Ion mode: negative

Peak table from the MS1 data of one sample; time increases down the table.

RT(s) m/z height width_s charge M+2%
829 168.841 1.9e1 5 - -
829 174.823 1.2e1 6 - -
829 325.180 1.9e1 6 - -
830 199.849 2.5e1 4 - -
830 102.934 1.2e1 4 - -
830 113.926 8.1e0 8 - -
830 120.897 6.1e0 3 - -
831 274.789 8.1e0 5 - -
831 135.898 6.3e0 3 - -
831 170.834 3.6e1 12 - -
831 125.926 2.1e1 8 - -
831 183.011 7.1e0 3 - -
831 236.811 4.1e0 5 - -
832 172.831 3.6e1 36 - -
832 174.867 1.9e1 4 - -
832 134.892 3.7e1 10 - -
832 112.982 1.2e1 7 - -
832 197.853 8.1e0 8 - -
833 168.838 2.2e1 3 - -
833 311.170 1.6e1 5 - -
833 201.840 4.1e0 5 - -
833 101.939 1.2e1 5 - -
833 178.853 9.1e0 4 - -
834 200.854 1.8e1 6 - -
834 206.984 5.1e0 5 - -
834 117.926 3.8e1 35 - -
834 125.872 9.3e0 9 - -
834 154.946 4.7e0 4 - -
835 195.810 1.1e1 9 - -
835 197.804 1.0e1 5 - -
835 123.901 1.0e1 7 - -
835 104.929 4.1e0 4 - -
836 405.259 2.6e1 5 - -
836 114.936 1.7e1 4 - -
836 158.932 4.1e0 3 - -
836 485.277 3.7e1 11 - -
836 270.866 7.3e0 4 - -
836 709.483 7.1e0 3 - -
836 691.540 6.1e0 5 - -
836 407.246 4.1e0 6 - -
836 175.865 4.1e0 6 - -
837 118.927 1.1e1 7 - -
837 120.894 7.1e0 4 - -
838 174.826 1.8e1 6 - -
838 113.930 1.5e1 5 - -
838 199.805 8.1e0 3 - -
838 465.303 8.1e0 6 - -
839 170.836 3.9e1 5 - -
839 137.006 2.4e1 26 - -
839 710.429 3.0e0 4 - -
840 137.010 2.0e1 5 - -
840 183.009 8.1e0 6 - -
840 241.797 5.1e0 5 - -
840 132.894 3.0e0 4 - -
840 101.931 1.9e1 5 - -
840 180.863 1.1e1 5 - -
840 714.173 7.7e0 2 - -
841 405.267 3.0e1 14 - -
841 675.375 3.0e0 5 - -
843 170.833 3.5e1 8 - -
843 200.853 2.5e1 6 - -
843 159.868 1.0e1 8 - -
844 681.429 1.1e1 3 - -
844 265.149 5.1e0 4 - -
844 142.941 3.0e0 4 - -
845 263.165 1.2e1 4 - -
845 178.863 1.2e1 7 - -
845 339.194 1.0e1 3 - -
845 344.868 6.5e0 5 - -
846 112.985 1.8e1 10 - -
846 707.465 1.8e1 19 - -
846 101.926 1.3e1 5 - -
846 197.853 1.1e1 7 - -
847 300.877 5.1e0 4 - -
847 168.837 2.6e1 24 - -
848 197.813 1.0e1 4 - -
848 201.844 6.9e0 3 - -
848 189.847 4.1e0 5 - -
849 406.263 9.1e0 3 - -
849 682.462 7.1e0 4 - -
849 141.925 4.1e0 6 - -
849 135.897 6.1e0 4 - -
850 485.279 3.1e1 3 1 -
850 174.828 1.5e1 7 - -
850 713.184 1.1e1 4 - -
850 113.926 1.4e1 9 - -
850 160.848 1.1e1 6 - -
850 219.847 7.6e0 4 - -
850 341.726 6.1e0 5 - -
850 344.855 5.1e0 4 - -
851 708.471 7.1e0 6 - -
851 299.269 5.1e0 5 - -
851 293.179 1.9e1 19 - -
851 162.846 9.1e0 6 - -
852 421.227 1.1e1 5 - -
852 683.444 9.1e0 7 - -
852 144.922 2.0e1 10 - -
852 112.982 1.8e1 5 - -
852 137.009 1.7e1 6 - -
853 208.823 9.1e0 4 - -
853 276.789 6.1e0 6 - -
853 114.933 1.6e1 5 - -
854 123.900 1.1e1 5 - -
854 141.921 3.0e0 5 - -
854 136.890 2.6e1 21 - -
854 216.855 1.4e1 4 - -
855 405.263 3.5e1 4 - -
855 325.181 3.3e1 5 - -
855 102.935 1.2e1 6 - -
855 162.838 8.7e0 4 - -
855 104.925 4.1e0 3 - -
855 274.784 8.1e0 6 - -
856 101.935 1.4e1 4 - -
856 486.281 9.1e0 8 - -
856 184.862 6.1e0 4 - -
856 123.906 7.5e0 8 - -
856 1068.288 5.1e0 6 - -
857 293.170 1.8e1 4 - -
857 114.938 2.4e1 5 - -
857 197.852 1.3e1 4 - -
858 325.185 3.9e1 3 - -
858 162.836 8.1e0 3 - -
860 682.458 7.1e0 4 - -
860 145.925 5.1e0 4 - -
861 102.943 1.7e1 9 - -
861 160.838 7.1e0 5 - -
861 157.929 4.1e0 5 - -
862 200.854 2.3e1 4 - -
862 102.931 9.1e0 6 - -
862 183.007 6.1e0 3 - -
862 125.930 1.9e1 6 - -
862 101.931 1.8e1 8 - -
862 201.850 9.1e0 5 - -
863 135.897 9.5e0 3 - -
864 113.925 1.6e1 6 - -
864 117.926 3.9e1 28 - -
864 199.849 3.5e1 13 - -
864 114.934 1.9e1 8 - -
864 113.922 1.7e1 13 - -
865 125.926 2.6e1 7 - -
865 197.809 1.6e1 3 - -
867 118.930 1.7e1 6 - -
867 132.864 5.9e0 5 - -
868 136.893 2.7e1 10 - -
868 102.932 9.2e0 5 - -
868 127.928 7.1e0 4 - -
868 112.986 1.8e1 14 - -
869 199.853 3.8e1 4 - -
869 190.850 6.1e0 4 - -
869 421.231 2.6e1 7 - -
869 709.497 1.4e1 6 - -
870 713.180 1.5e1 9 - -
870 172.868 1.2e1 4 - -
870 170.835 3.7e1 26 - -
870 326.196 1.4e1 6 - -
870 741.459 1.1e1 8 - -
871 168.837 2.0e1 9 - -
872 162.835 1.0e1 5 - -
874 174.862 1.6e1 6 - -
874 118.924 1.6e1 8 - -
875 200.859 3.5e1 6 - -
875 162.835 6.1e0 5 - -
876 117.929 4.1e1 6 - -
876 172.830 2.6e1 6 - -
876 113.925 1.6e1 8 - -
876 326.179 1.3e1 5 - -
877 114.933 1.7e1 14 - -
877 200.853 2.4e1 11 - -
877 101.931 2.2e1 7 - -
878 112.983 1.4e1 3 - -
878 184.865 1.2e1 4 - -
878 159.867 7.1e0 4 - -
878 486.284 1.1e1 4 - -
878 135.893 9.4e0 4 - -
878 178.865 7.7e0 3 - -
879 405.265 4.2e1 8 - -
879 162.840 1.6e1 3 - -
879 118.900 1.2e1 6 - -
879 300.865 6.1e0 4 - -
879 172.832 2.1e1 3 - -
879 682.294 1.3e1 5 - -
879 145.925 3.2e0 4 - -
880 208.820 1.6e1 9 - -
882 321.215 8.1e0 5 - -
882 136.889 3.2e1 14 - -
882 713.175 1.7e1 5 - -
882 216.855 1.5e1 5 - -
882 265.152 8.1e0 5 - -
883 397.225 1.3e1 5 - -
883 174.830 1.3e1 10 - -
884 176.851 1.1e1 5 - -
884 123.903 1.1e1 3 - -
884 294.174 6.1e0 4 - -
885 136.893 2.8e1 7 - -
885 170.832 2.3e1 6 - -
885 118.927 1.8e1 4 - -
885 208.827 1.5e1 5 - -
886 117.928 4.1e1 11 - -
887 168.834 2.1e1 4 - -
887 120.894 6.1e0 5 - -
